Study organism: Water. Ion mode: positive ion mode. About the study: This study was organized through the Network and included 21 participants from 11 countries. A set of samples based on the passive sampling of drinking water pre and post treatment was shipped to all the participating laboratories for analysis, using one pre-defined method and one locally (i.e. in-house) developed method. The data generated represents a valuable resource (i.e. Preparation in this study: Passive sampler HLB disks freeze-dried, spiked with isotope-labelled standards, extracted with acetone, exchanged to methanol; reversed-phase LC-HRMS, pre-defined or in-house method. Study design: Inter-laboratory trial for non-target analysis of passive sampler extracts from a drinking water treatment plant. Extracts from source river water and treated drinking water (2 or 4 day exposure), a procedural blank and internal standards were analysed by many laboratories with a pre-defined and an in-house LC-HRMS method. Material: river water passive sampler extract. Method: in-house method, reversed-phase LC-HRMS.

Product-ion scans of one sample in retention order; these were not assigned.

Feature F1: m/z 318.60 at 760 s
strong (>30%): 89.058 133.085
medium (5-30%): 177.109 177.113
weak (<5%): 90.062 177.104 195.111 242.042 271.100 315.126

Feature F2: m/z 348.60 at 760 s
strong (>30%): 89.058 133.085
medium (5-30%): 90.064 134.084 134.088 177.107 177.111 327.195 327.200 345.134

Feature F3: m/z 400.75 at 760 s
strong (>30%): 393.206
medium (5-30%): 89.058 133.085 394.215 394.223
weak (<5%): 87.043 391.191 391.199 393.184 395.210

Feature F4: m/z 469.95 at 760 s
strong (>30%): 425.145
medium (5-30%): 375.192 409.172 421.082 426.145 427.151 429.147 435.214 439.198 455.154

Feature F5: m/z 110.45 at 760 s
strong (>30%): 55.934 58.064 72.936 81.936
medium (5-30%): 56.941 57.934 59.072 65.037 67.052 67.054

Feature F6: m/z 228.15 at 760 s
strong (>30%): 181.051 208.062
medium (5-30%): 137.079
weak (<5%): 207.059 209.065 210.057

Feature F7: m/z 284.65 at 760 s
strong (>30%): 58.064 230.187 230.191
medium (5-30%): 132.065 160.059 160.062 193.985 193.989 193.993 230.183

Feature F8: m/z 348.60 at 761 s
strong (>30%): 89.059 133.083
medium (5-30%): 90.061 134.086 134.089 177.109 327.200
weak (<5%): 328.206 343.116 343.124

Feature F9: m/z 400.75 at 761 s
strong (>30%): 393.198 393.209
medium (5-30%): 89.058 133.085 394.201 394.209 394.215
weak (<5%): 87.040 381.127 391.193

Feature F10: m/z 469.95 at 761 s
strong (>30%): 409.175 425.143
medium (5-30%): 365.149 375.189 423.148 426.145 427.145 429.141 439.160 441.109

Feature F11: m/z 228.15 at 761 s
strong (>30%): 181.051 208.062
medium (5-30%): 137.079
weak (<5%): 98.068 105.068 207.061 209.063 209.067 210.057

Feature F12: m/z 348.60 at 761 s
strong (>30%): 89.058 133.085
medium (5-30%): 90.064 134.086 177.109 327.197 327.202 327.207
weak (<5%): 90.061 328.199
